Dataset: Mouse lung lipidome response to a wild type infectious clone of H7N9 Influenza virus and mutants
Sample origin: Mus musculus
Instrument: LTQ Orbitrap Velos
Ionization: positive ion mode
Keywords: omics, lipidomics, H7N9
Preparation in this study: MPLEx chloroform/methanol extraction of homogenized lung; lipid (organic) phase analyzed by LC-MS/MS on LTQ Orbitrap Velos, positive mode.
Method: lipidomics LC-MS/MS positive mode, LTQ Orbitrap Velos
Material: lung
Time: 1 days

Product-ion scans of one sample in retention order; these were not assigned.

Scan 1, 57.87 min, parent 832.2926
{184.1140;3.6 237.1255;2.2 355.0450;7.2 647.6409;4.0 649.5767;11.8 755.1755;32.3 772.5848;11.2 773.5402;100.0 774.6782;4.5 814.6666;3.7}

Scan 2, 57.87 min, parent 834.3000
{124.9996;2.8 146.9817;26.2 184.0731;100.0 207.9976;3.3 285.0097;2.4 355.0696;4.9 359.0283;2.4 629.5493;8.6 650.5169;3.7 651.5304;27.0 775.5255;5.3}

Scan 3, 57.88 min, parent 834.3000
{183.9604;9.6 266.9136;3.1 280.9778;3.4 340.9418;4.1 355.0495;11.8 371.1246;8.5 429.0691;6.3 445.0764;9.8 519.0940;3.0 649.5807;4.8 650.6294;2.8 651.5316;17.1 757.2329;6.5 773.7164;2.9 774.5746;23.3 775.5410;100.0 776.5009;2.5 791.5630;2.5}

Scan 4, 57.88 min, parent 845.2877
{184.0556;34.5 493.4238;3.9 564.2725;5.4 605.9500;5.5 661.6533;7.0 663.5551;18.8 667.2124;5.2 704.7505;5.7 705.6561;100.0 723.5684;13.5 767.8832;3.7 785.7719;8.9 786.7362;29.9 787.6111;58.0 801.6584;6.3 802.6752;8.8 803.6039;5.3 810.2433;3.7 810.9482;3.9 816.7397;4.1 827.8259;23.5 828.7263;12.6}

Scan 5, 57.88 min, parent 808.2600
{146.9816;28.2 163.0603;4.7 184.0730;43.8 237.0789;100.0 238.0794;50.2 239.0756;66.3 240.0769;14.4 241.0721;6.8 311.0976;5.2 312.0992;3.3 313.0945;6.8 603.5314;11.8 625.5148;26.7 749.5052;5.2}

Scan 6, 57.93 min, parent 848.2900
{184.0104;100.0 185.0494;8.1 237.0685;11.4 347.3159;7.9 461.1918;9.4 502.5711;7.5 514.7020;7.0 579.6246;7.0 595.3994;7.8 662.6628;7.9 663.5375;18.8 706.7916;7.2 707.6790;46.7 744.5563;8.6 757.0936;15.2 766.6676;8.6 771.3007;21.7 788.6268;50.9 789.6780;34.4 799.9911;10.0 829.7012;7.3 830.6448;37.6}

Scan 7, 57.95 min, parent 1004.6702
{219.0845;29.6 325.3350;8.2 384.2158;17.6 494.3050;12.6 550.4191;27.9 568.4318;14.2 602.4652;8.6 640.4074;8.7 646.4528;8.2 674.4270;8.8 696.5146;12.7 730.4502;8.5 752.4705;9.0 768.5730;8.8 786.5355;43.0 808.5663;8.3 820.5746;9.1 834.5854;12.9 836.5558;11.9 892.7463;11.1 948.7128;100.0 986.8218;16.5}

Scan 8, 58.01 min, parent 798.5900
{184.0242;32.4 185.0389;5.8 655.6444;7.8 656.6806;15.9 657.6167;100.0 675.6606;4.2 738.5614;8.9 739.5643;8.4 755.5442;40.5}

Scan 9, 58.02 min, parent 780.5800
{387.3062;3.8 388.3079;6.1 389.2997;5.5 390.3113;3.8 391.2882;4.8 392.3011;13.3 393.2769;16.4 394.2889;8.2 639.5746;100.0 640.3268;3.6 721.5261;4.7 762.5896;6.9}

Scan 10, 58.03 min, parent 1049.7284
{362.2964;3.8 494.3396;7.6 498.4868;5.7 499.3625;6.2 550.3523;79.6 551.1404;5.0 743.6317;5.7 767.3967;16.7 768.3820;32.1 786.5464;5.8 836.6515;4.7 881.1946;4.0 892.6151;4.8 908.7899;5.0 951.9182;3.4 968.8541;5.2 986.6488;46.3 1004.6689;100.0 1005.4952;9.7 1006.1343;3.9 1014.1626;5.5 1031.8137;26.0}

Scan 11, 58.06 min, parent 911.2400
{267.0513;38.5 281.0783;66.3 282.0227;46.8 340.9895;40.9 341.9966;57.1 343.0155;32.8 355.0886;50.1 356.0571;47.0 357.1526;61.1 371.1331;64.6 372.0707;77.5 373.0987;100.0 374.1582;36.1 429.1322;39.1 430.1753;55.5 431.1895;47.0 432.1018;38.5 445.1081;58.8 446.1931;86.4 447.1285;76.1 448.0850;71.1 521.1548;39.0}

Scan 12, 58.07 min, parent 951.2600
{255.2810;38.0 314.9113;31.5 316.2913;27.2 330.2308;30.9 331.3140;40.7 545.5088;39.6 588.4421;26.9 631.8904;34.1 654.1350;49.4 749.5791;33.7 751.6398;30.1 785.6854;88.8 796.4972;33.1 834.5729;41.3 839.4902;29.8 847.3955;37.8 893.5665;48.7 902.3577;67.1 905.7408;78.7 908.7488;25.0 933.0812;100.0 933.9714;82.4}

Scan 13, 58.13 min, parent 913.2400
{268.9610;31.9 281.0607;44.2 283.0727;50.6 284.0279;31.5 343.0270;58.9 344.0500;44.2 355.1080;34.8 356.1069;50.2 357.0754;82.2 358.0845;52.3 371.1151;45.4 372.1288;55.8 373.1198;90.5 374.1598;56.4 375.1410;43.0 431.1276;57.3 432.1442;47.5 446.1763;50.1 447.1682;86.5 448.1808;100.0 449.1994;64.8 522.1793;35.3}

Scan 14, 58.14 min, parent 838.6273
{183.9505;100.0 184.8937;7.9 652.5906;3.2 653.5466;61.7 654.5162;3.1 756.5479;5.2 761.5957;2.4 778.5774;11.8 779.6459;6.0 780.6605;2.5 791.5765;5.0}

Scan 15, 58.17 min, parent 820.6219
{183.9952;90.9 635.5883;2.8 677.6030;3.7 678.5969;40.4 679.5968;100.0 680.5243;2.1 696.6182;4.8 697.5619;2.1 759.6339;3.2 760.5623;40.5 761.5677;20.7 775.6074;4.7 776.5627;49.5 777.5553;24.4 802.7312;3.6}

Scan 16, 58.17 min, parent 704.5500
{184.0732;100.0 185.0769;10.0 313.2742;2.7 314.2762;3.6 315.2805;2.6 339.2895;17.4 340.2929;32.8 341.2955;20.6 364.2605;4.1 365.2644;5.4 366.2670;3.2 563.5391;15.4}

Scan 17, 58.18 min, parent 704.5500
{184.0285;11.4 339.2723;5.9 340.2965;9.2 341.2982;6.5 364.2655;22.8 365.2525;36.8 366.2520;19.7 390.3729;3.7 391.2701;5.7 392.2840;4.6 563.5635;100.0 564.4590;2.3 686.5849;17.9}

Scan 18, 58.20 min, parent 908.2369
{149.0449;11.6 223.0633;15.2 225.0428;9.7 266.9977;6.6 281.0512;27.8 285.0096;39.3 299.0617;30.3 341.0176;27.9 355.0696;100.0 359.0287;40.2 371.1004;4.2 415.0339;2.0 429.0880;8.6 605.5214;2.2}

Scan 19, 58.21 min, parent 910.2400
{149.0448;18.7 223.0636;16.5 225.0449;11.1 281.0514;25.8 283.0473;9.2 285.0097;42.8 286.0077;19.0 287.0072;16.9 299.0610;36.6 300.0638;9.9 301.0626;12.2 341.0172;26.5 342.0154;7.9 343.0155;15.3 355.0692;100.0 356.0704;35.5 357.0684;45.4 359.0273;32.1 360.0267;20.1 361.0266;17.7 571.5892;7.2 605.5239;7.8}

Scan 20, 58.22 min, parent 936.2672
{264.9789;14.5 266.9489;31.2 281.0501;93.1 341.0788;52.0 355.1294;100.0 361.3604;32.5 371.0939;79.3 429.1617;79.6 445.2244;98.5 489.1987;20.9 503.2312;12.5 519.1244;24.4 520.4528;13.0 651.5667;23.5 738.6576;16.8 831.7595;18.2 869.9736;22.4 875.8757;17.4 876.6519;20.7 877.4109;55.4 917.8351;51.1 918.6423;24.6}

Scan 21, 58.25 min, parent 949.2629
{266.1476;15.6 378.1259;42.8 399.2711;21.9 472.7297;41.7 559.5773;16.1 588.2966;14.4 594.3441;39.4 653.6161;14.9 684.5173;17.2 705.3186;16.9 712.3090;38.2 715.9260;29.0 796.7924;41.5 809.7007;19.4 817.5739;58.6 838.5698;42.5 889.6100;41.6 890.7051;42.2 903.7926;38.1 912.7554;15.2 931.5558;100.0 932.8737;21.4}

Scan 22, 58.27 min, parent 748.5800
{184.0370;45.7 185.0145;2.0 364.2691;10.0 385.2963;4.1 605.6388;9.4 606.7354;14.2 607.6080;100.0 624.6135;3.1}

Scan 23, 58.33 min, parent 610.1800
{149.0449;10.0 221.0842;21.1 239.0947;9.8 266.9989;2.1 281.0512;10.6 283.2634;6.6 285.0096;11.7 299.0617;12.9 355.0699;100.0 400.9843;7.0 415.0367;9.2 418.9952;3.6 489.0547;3.3}

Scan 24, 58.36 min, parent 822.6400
{184.0038;69.7 185.0297;3.6 680.7296;2.3 681.6434;100.0 682.5942;2.2 740.6667;3.4 762.6194;3.4 763.5917;10.7 804.6685;2.1}

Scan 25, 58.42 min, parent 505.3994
{123.0676;5.6 151.0856;4.9 281.0659;36.3 282.1100;10.9 283.0905;34.9 342.9974;9.4 357.2643;4.8 417.0273;24.2 429.4319;5.7 431.3570;7.3 445.3630;10.7 446.3762;8.4 447.3448;12.1 449.3141;4.7 455.3954;5.9 459.5561;9.4 460.3535;33.6 469.3276;12.3 487.3549;100.0 488.2203;14.5 489.1789;9.3 496.8672;8.5}

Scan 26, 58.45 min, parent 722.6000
{124.9998;2.9 146.9817;2.3 184.0731;100.0 185.0768;25.6 186.0776;11.3 598.5526;12.0}

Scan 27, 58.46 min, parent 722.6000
{184.0114;100.0 184.9764;31.1 185.9678;14.9 581.5765;3.1 598.5490;91.5 704.4293;2.2 722.6021;8.7}

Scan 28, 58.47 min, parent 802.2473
{183.9909;65.1 184.9578;9.9 385.2471;5.7 412.3169;2.3 414.3828;3.8 415.2526;3.7 418.2807;19.9 420.3558;2.4 508.3172;2.5 660.5624;18.8 661.5946;15.8 677.6141;8.6 678.6021;17.1 679.6448;8.4 741.5813;3.1 742.6058;6.1 743.6099;4.4 757.7186;7.4 758.5901;100.0 759.5574;82.0 783.7140;10.2 784.6599;14.8}

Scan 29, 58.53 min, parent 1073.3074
{340.9839;22.0 355.0446;32.9 356.0125;18.3 357.0795;14.7 429.2065;31.1 430.0417;21.3 498.3994;63.7 499.2484;15.1 818.6315;16.6 824.4006;15.7 851.0841;15.3 933.8480;17.8 943.7727;17.4 1014.7385;17.9 1015.9155;19.6 1023.2693;15.2 1028.8344;39.0 1037.7062;25.9 1038.7224;38.7 1039.3346;100.0 1056.2385;66.7 1057.1608;40.0}

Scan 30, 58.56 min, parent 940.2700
{269.0204;25.5 343.1135;28.6 355.2220;25.9 356.1207;19.7 357.2666;23.7 360.1588;20.5 371.2224;57.3 372.2418;27.1 373.3253;22.8 431.2021;25.1 447.2673;49.5 448.2077;48.2 525.1539;23.9 543.2455;20.0 589.4264;25.5 684.5712;23.0 755.7518;24.0 835.0394;24.9 880.8696;22.1 881.7689;27.0 921.8796;100.0 922.9711;37.2}

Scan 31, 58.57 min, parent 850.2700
{184.0044;34.7 267.0398;33.7 281.0005;22.6 341.0367;25.6 343.0088;17.9 355.0795;71.3 356.0598;36.4 357.0578;40.5 371.0900;100.0 372.0707;51.4 373.1065;81.8 429.1456;32.7 430.1541;35.8 431.0277;31.0 445.1004;78.5 446.1125;39.1 447.1271;88.4 519.2671;23.6 521.1803;34.9 790.4868;35.8 791.5852;64.1 832.5605;17.1}

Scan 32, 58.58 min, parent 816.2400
{183.9420;100.0 184.9528;23.9 185.9944;16.9 187.0770;2.2 432.3273;2.3 629.6182;3.4 630.6066;12.8 631.5890;37.4 633.5779;2.9 674.5714;9.4 675.5725;16.9 693.5806;6.2 755.6848;3.0 757.4377;97.0 758.0691;3.9 758.7498;2.5 772.5234;11.1 773.4821;23.2 797.7380;13.5 798.6853;14.5 799.7637;2.1}

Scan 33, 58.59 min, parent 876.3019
{184.0448;27.3 266.9380;17.2 341.0688;19.9 355.0452;40.0 371.0394;66.6 429.0754;37.8 445.1101;63.6 504.3607;12.1 519.2207;15.3 577.3764;34.1 578.3389;25.1 692.6150;12.9 756.6340;14.0 798.5289;14.0 799.6718;18.2 815.5946;69.1 816.5776;100.0 817.6376;92.3 830.8678;11.9 831.8368;16.3 857.6832;58.5 858.6216;66.9}

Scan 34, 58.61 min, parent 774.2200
{184.0220;25.3 207.0260;7.1 237.0543;100.0 267.0546;3.6 281.1132;2.3 311.0815;13.3 355.0176;16.2 371.0721;24.0 385.1019;7.8 390.3578;2.1 429.0836;8.8 459.1571;6.2 503.1915;3.2 632.6292;12.5 633.6143;8.4 650.6085;8.6 731.5364;19.0}

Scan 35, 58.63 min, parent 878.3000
{184.1312;14.8 281.1391;13.1 355.1360;12.2 357.2078;15.1 371.3188;26.3 431.1026;13.1 445.2180;14.3 447.2012;19.7 505.4303;13.3 578.6754;15.7 580.5210;16.2 693.5868;19.8 796.6029;54.3 801.3723;19.7 814.8993;27.3 815.7561;20.8 817.6355;34.5 818.5979;100.0 819.5951;22.7 820.7556;23.6 859.6888;41.6 860.6226;63.5}

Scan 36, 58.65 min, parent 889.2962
{183.9927;84.2 262.0801;13.7 703.6693;20.8 704.7706;18.2 705.6406;9.5 742.6479;14.7 783.7166;11.8 801.7362;9.6 802.6284;12.1 807.6869;66.1 825.8105;16.1 827.0170;12.9 828.5397;37.0 829.6376;100.0 830.6871;26.7 843.9982;19.2 845.6123;12.9 853.7726;13.7 854.8400;10.0 870.8610;56.9 871.7728;56.8 872.6796;12.1}

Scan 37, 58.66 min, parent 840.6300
{184.0400;81.0 184.9864;21.5 186.0591;4.7 556.3954;2.3 653.7578;2.1 655.6239;100.0 656.3822;2.8 780.7018;3.1 781.6820;8.0 782.6543;3.4 793.6486;2.7 822.6837;3.6}

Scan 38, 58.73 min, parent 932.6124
{566.4379;8.3 586.7003;8.7 627.5559;96.5 628.2864;9.0 713.6774;8.2 714.6678;8.3 749.6855;8.8 770.5919;24.7 787.7452;9.1 790.8245;12.2 851.8441;12.4 858.6816;8.9 869.3396;24.2 869.9994;17.1 872.7026;40.2 873.6785;17.4 874.4541;14.3 876.8284;20.4 879.9811;9.2 896.6715;12.3 914.6129;100.0 915.6766;11.4}

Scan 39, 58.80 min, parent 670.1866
{147.0657;2.9 149.0450;33.8 167.0555;6.7 221.0844;34.9 225.0431;28.7 239.0949;16.4 266.9992;4.9 281.0514;12.6 283.2635;14.6 284.2669;12.9 285.0099;25.2 299.0620;14.7 311.2948;14.1 312.2979;13.3 324.9865;3.1 341.0183;68.2 355.0701;51.5 359.0289;100.0 400.9850;11.8 418.9955;6.6 429.0890;23.5 475.0034;5.0}

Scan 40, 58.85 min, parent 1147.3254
{267.0442;3.6 281.0493;6.6 327.1085;5.4 341.1663;7.0 355.0751;26.7 356.0201;12.2 357.1107;12.2 371.1411;4.9 429.0955;28.5 430.2027;13.6 431.1636;10.3 445.2503;4.3 446.1479;5.3 503.1802;9.0 504.1567;5.4 505.2356;4.4 577.0469;4.8 578.1501;4.4 1097.3269;4.9 1111.4861;5.9 1112.6366;28.7 1113.3340;100.0}

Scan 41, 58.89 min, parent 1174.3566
{267.0244;12.9 267.9909;7.4 281.0695;25.8 282.1868;25.1 325.1556;16.2 326.2199;8.5 341.0781;40.3 342.0836;13.3 355.0602;71.4 356.1747;22.5 370.3965;10.4 371.1168;23.7 372.1443;8.7 429.2359;100.0 430.1832;56.6 445.3909;18.9 446.1538;23.4 503.1879;33.1 504.2068;21.4 519.3387;11.0 652.1486;5.4 1112.1982;60.5}

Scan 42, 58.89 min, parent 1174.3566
{251.0758;6.9 265.0961;4.8 267.0045;10.8 281.0312;23.7 295.2402;2.9 325.0489;8.2 327.1720;2.6 341.1216;34.9 355.0601;88.7 369.1936;3.7 371.0847;19.0 415.0648;3.1 429.1039;100.0 445.1169;15.4 503.0873;39.9 519.2123;4.9 577.1798;11.4 651.3563;4.4 740.8390;2.5 985.2366;4.6 1110.5396;4.8 1111.3903;40.5}

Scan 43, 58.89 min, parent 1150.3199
{281.1987;6.2 341.0970;5.2 342.0514;6.2 343.0944;6.5 355.1993;9.8 356.1699;7.3 357.2040;19.2 358.0918;5.1 359.1298;3.8 371.1248;6.3 429.2012;14.8 430.1043;5.4 431.1864;21.7 432.1573;12.5 447.2398;4.4 503.3551;4.9 504.3906;3.9 505.1700;13.2 1099.1409;3.9 1113.3722;4.6 1114.7307;29.8 1115.4304;100.0}

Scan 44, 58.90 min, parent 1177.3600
{267.0362;22.2 268.9502;16.6 282.0756;27.4 282.9893;19.9 325.1849;18.3 325.9860;18.2 341.0546;27.9 342.1118;30.1 343.1110;35.9 355.0341;100.0 356.1111;50.4 357.0923;61.0 358.1193;24.5 429.1774;69.7 430.0811;78.2 431.1182;27.4 432.2221;34.7 503.1751;20.3 504.4490;17.7 505.1597;35.4 1113.4283;31.0 1114.4418;77.2}

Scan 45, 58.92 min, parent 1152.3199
{144.0325;75.2 144.1887;92.7 219.7821;91.2 220.0039;91.0 221.8849;69.3 240.9543;100.0 254.9654;79.6 439.6794;76.5 473.7745;83.8 473.8442;85.7 493.7417;75.1 501.5833;73.3 641.6467;92.1 965.1437;87.8 978.3669;86.5 1009.3432;96.1}

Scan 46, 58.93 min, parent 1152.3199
{355.1585;7.1 356.0898;10.2 357.0630;9.9 431.1477;11.5 432.1894;10.5 1115.9409;14.8 1117.2817;100.0}

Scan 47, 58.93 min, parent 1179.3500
{253.1020;20.4 266.8712;16.5 326.0841;20.9 327.2139;17.3 345.1324;18.6 355.1971;44.9 357.1653;32.9 358.1926;36.8 373.1783;28.9 429.0905;19.4 430.1591;30.0 431.0618;100.0 432.0998;31.2 433.0775;28.7 445.3083;21.7 447.2144;24.1 448.0324;19.5 504.1812;39.4 506.1647;28.9 507.1965;21.7 1115.1256;23.0 1116.3455;95.9}

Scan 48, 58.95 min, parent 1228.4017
{496.5511;33.1 559.2848;66.5 602.2228;37.7 632.2881;34.0 759.5234;31.8 777.6664;40.6 811.8109;31.2 834.5692;47.3 835.6169;27.0 840.7124;16.5 947.1956;41.7 1001.9475;24.8 1102.9373;30.4 1139.7400;72.3 1141.8665;51.1 1169.7091;31.5 1171.4109;12.6 1186.0782;18.4 1194.0088;100.0 1211.6139;60.1 1212.2870;32.5}

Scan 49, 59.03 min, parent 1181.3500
{282.1718;16.4 342.0104;24.3 343.0121;17.3 355.2508;14.8 356.1713;31.5 357.0057;50.2 358.0701;20.9 359.0547;15.0 430.3469;17.9 431.0968;83.7 432.0654;63.7 433.1956;47.0 434.1822;27.2 447.1769;22.4 503.3024;15.1 503.9910;21.4 506.0861;22.8 507.2039;25.1 735.5948;15.2 1116.6440;15.1 1118.2308;100.0 1181.3431;58.9}

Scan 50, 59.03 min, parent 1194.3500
{282.1008;36.3 479.6594;51.5 518.1400;78.2 637.2245;40.5 639.5308;64.8 769.6034;62.2 784.6177;41.1 787.7129;53.4 804.3749;61.0 809.4979;32.9 835.4613;37.8 839.7058;50.0 973.3658;33.8 1032.9105;93.8 1045.3107;36.0 1052.8071;60.9 1107.0350;43.8 1132.0343;48.8 1135.5220;31.8 1175.7438;88.1 1178.1553;59.9 1179.4526;100.0}

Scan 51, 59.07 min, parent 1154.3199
{113.9347;68.0 142.0842;63.1 176.1296;64.3 228.8527;63.8 260.2900;74.8 313.1179;58.5 420.4940;64.9 570.9675;70.0 624.1163;67.2 755.1462;66.1 767.2499;63.1 772.0490;67.6 782.7300;74.7 881.9495;70.7 958.0281;64.9 1137.9406;87.3 1139.2526;100.0}

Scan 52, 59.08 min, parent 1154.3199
{1118.8602;1.1 1119.4712;1.4 1154.3280;100.0}

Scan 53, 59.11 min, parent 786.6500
{184.0044;100.0 184.9500;9.7 603.5060;2.3 726.5951;5.2 727.5648;18.0 768.6687;12.3}

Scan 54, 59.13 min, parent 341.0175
{91.0575;1.4 324.9868;48.5 341.0179;100.0}

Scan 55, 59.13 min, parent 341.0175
{267.2546;3.3 281.0738;2.7 295.2437;2.2 299.2625;2.8 305.2591;3.8 322.3093;7.7 323.2717;12.5 324.9655;100.0 326.0609;8.3}

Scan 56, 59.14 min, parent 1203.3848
{429.8382;19.8 504.0992;33.0 548.5190;16.8 765.5735;22.2 784.7090;16.8 798.4506;28.4 801.6519;20.0 811.7175;16.9 862.6571;26.2 866.7091;19.1 888.4573;16.6 889.7462;23.6 942.0253;74.9 995.5756;19.6 1140.6687;18.7 1143.1863;19.8 1144.0626;36.3 1156.4839;25.1 1157.4071;28.4 1173.5050;25.7 1185.6185;100.0 1186.4868;22.4}

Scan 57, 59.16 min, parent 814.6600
{124.9997;3.1 184.0732;100.0 185.0769;20.0 186.0776;10.0}

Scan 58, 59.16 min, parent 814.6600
{183.9875;95.2 184.9684;25.1 186.0198;12.4 627.7212;2.7 629.5717;100.0 673.6008;7.0 754.7111;3.1 755.5474;6.4 756.6167;3.0 771.6179;8.1 772.6602;2.0 796.6566;19.2}

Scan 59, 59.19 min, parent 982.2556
{250.9922;5.2 266.9858;24.8 281.0541;58.3 282.1302;4.8 297.0974;10.4 325.0069;12.6 341.0283;41.3 341.8721;7.0 355.1283;86.1 356.0607;4.7 371.1193;87.3 429.1570;60.4 430.2966;6.7 445.1120;100.0 503.2318;15.5 504.1717;5.6 519.2189;29.9 521.1273;5.2 741.0487;5.1 784.7219;4.7 919.8378;6.6 964.2137;17.9}

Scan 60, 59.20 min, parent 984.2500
{266.9438;31.1 268.9153;24.4 281.0000;79.2 281.9962;37.1 325.0068;24.7 341.0651;57.8 342.9514;21.3 354.9760;79.1 356.0720;43.9 357.2261;33.2 371.1215;100.0 372.0858;56.5 373.0640;63.4 430.2066;25.5 431.1867;64.7 445.1862;58.2 446.0727;91.5 447.1741;83.2 520.2556;25.7 521.4251;36.6 593.1136;22.7 965.9431;26.8}

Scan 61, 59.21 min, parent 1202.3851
{354.9554;59.5 606.8528;31.9 697.8947;31.9 744.9487;34.5 763.8311;30.9 784.7272;71.4 785.6361;29.4 797.8459;100.0 798.6310;28.1 799.8860;33.0 811.8700;46.3 836.8755;28.8 901.1234;43.4 976.7087;29.8 1060.0430;42.9 1062.5642;35.6 1142.3933;60.9 1143.3022;42.0 1154.2239;31.6 1174.3076;44.1 1184.3243;62.4 1185.6576;43.1}

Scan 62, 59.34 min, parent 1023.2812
{267.2097;7.4 491.2472;7.9 564.0933;10.1 673.7281;10.6 706.7410;10.6 730.7339;32.6 739.3696;14.1 773.6392;9.7 786.8408;11.7 811.5721;7.6 834.8584;8.7 839.8347;7.6 842.0132;8.0 860.7106;21.1 861.7612;19.1 893.6870;20.8 934.1121;36.3 934.7844;100.0 950.7318;14.4 987.8524;12.3 1004.9177;23.3 1005.8618;14.8}

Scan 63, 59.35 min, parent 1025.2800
{488.9248;25.2 607.5922;31.5 646.6603;22.7 685.0350;37.5 723.2242;23.1 763.6693;28.6 784.5171;32.6 846.0687;24.8 904.5841;28.7 931.6115;25.3 934.8658;51.0 935.6753;42.5 936.8262;100.0 938.0355;27.1 948.1855;31.1 949.6899;40.1 951.8065;53.3 964.9010;38.5 965.8038;34.5 992.8175;27.7 1006.9891;41.3 1007.9220;78.1}
